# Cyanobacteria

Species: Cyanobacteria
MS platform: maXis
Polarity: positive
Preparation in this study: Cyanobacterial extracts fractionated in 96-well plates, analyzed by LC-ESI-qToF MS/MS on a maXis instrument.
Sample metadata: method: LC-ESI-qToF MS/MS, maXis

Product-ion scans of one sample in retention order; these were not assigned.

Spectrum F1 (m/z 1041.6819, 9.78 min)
133.0881/55
156.9898/61
158.9586/52
220.9326/48
234.8849/50
288.9124/46
330.2454/56
355.9533/55
379.1658/55
455.1956/52
466.2173/70
495.5703/46
508.5849/55
510.5963/51
522.6000/100
541.2660/54
667.4173/46
706.5119/55
722.7930/46
873.1344/48
1037.7982/50
1038.7987/61

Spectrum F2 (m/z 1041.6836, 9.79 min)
161.1165/89
226.9561/82
227.9577/100
253.2870/58
260.2170/63
265.2691/63
281.1039/72
299.1370/68
327.2305/58
329.2282/60
330.2582/66
397.2152/60
397.2826/62
465.2185/60
571.2073/74
660.2795/62
661.3591/83
670.1664/65
770.8641/71
950.7297/66
1036.7758/60
1039.4153/65

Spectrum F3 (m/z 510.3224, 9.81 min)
133.0833/4
144.0771/4
276.1507/4
373.2142/6
481.2616/4
499.3569/17
499.8513/9
500.3566/7
507.8698/9
508.3603/10
508.5797/100

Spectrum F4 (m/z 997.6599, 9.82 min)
117.0932/58
158.9575/61
226.9607/100
311.2726/52
399.1884/48
456.9250/57
466.5358/94
480.5848/74
501.2527/56
523.5984/87
524.8338/52
585.4503/48
636.5101/57
659.2762/52
681.2419/51
695.0883/53
731.5082/49
737.1984/48
762.0244/52
928.6360/56
994.7361/90
995.6403/52

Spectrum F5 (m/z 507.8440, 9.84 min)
210.1193/19
232.1311/24
254.2878/12
254.9103/12
256.2945/12
257.2002/12
271.3283/14
276.1516/19
292.2293/12
298.1705/18
306.8927/12
333.1804/16
358.2836/21
373.2150/39
373.7115/17
374.2545/14
425.3796/15
481.2572/11
499.3542/100
499.8566/43
500.3579/19
500.8589/11

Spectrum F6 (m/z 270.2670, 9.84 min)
44.9512/64
126.9627/61
166.9273/78
206.1360/100
210.2138/59
214.0198/78
252.2670/61
253.1275/71

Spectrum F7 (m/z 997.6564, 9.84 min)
133.0901/64
158.9605/55
177.1173/79
200.9511/61
226.9537/81
243.1052/69
285.1414/59
288.9349/89
329.1544/60
406.9471/60
430.9260/56
456.8472/71
514.1895/63
527.1782/56
553.2717/59
570.7767/55
674.4105/63
689.3367/56
737.1370/55
895.2769/60
992.8306/87
993.7544/100

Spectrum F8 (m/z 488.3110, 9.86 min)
133.0883/48
169.1987/16
177.1077/57
199.1212/19
208.1324/17
221.1341/32
223.0252/17
254.1417/17
265.9610/19
329.6889/17
351.1962/45
362.2149/22
363.1183/17
381.7457/20
424.8950/19
477.3401/100
477.8373/40
485.2860/27
485.7863/18
485.8489/29
486.2850/35
486.3511/42

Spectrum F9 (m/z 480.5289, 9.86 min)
101.0624/46
147.1145/42
217.1113/53
221.1595/68
228.2622/54
232.1374/65
254.1417/43
258.1137/48
271.1183/42
311.2979/42
323.0836/41
336.7626/41
379.1796/42
393.1987/47
411.8721/43
413.9792/44
419.2808/49
439.1419/100
477.3207/46
478.1473/62
478.2829/58
478.5129/46

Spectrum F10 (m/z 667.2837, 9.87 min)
421.2371/20
422.2428/19
451.2111/18
465.2239/29
466.2277/44
492.2172/26
503.2440/65
504.2471/23
521.2934/45
522.2936/26
523.3032/19
549.2845/83
550.2897/30
551.2529/32
566.2891/100
567.2920/35
575.2658/36
576.2681/21
593.2723/48
594.2784/38
649.2977/34
650.2978/24

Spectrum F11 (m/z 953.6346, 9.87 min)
121.1045/41
134.9980/40
135.0766/46
226.9522/100
231.1590/47
320.2956/52
324.1828/41
325.2121/42
444.8788/39
550.7603/68
624.2650/43
639.3985/56
690.3556/39
698.4430/47
711.2727/40
770.8380/42
794.4290/41
795.7422/40
816.6683/55
848.9233/45
932.7314/40
949.7381/68

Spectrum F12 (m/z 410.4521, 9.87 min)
123.1169/70
125.9912/56
159.1888/67
168.0451/51
197.0595/62
204.9830/52
242.2802/100
301.1699/67
301.2216/55
352.2738/60
371.1454/44
371.1599/40
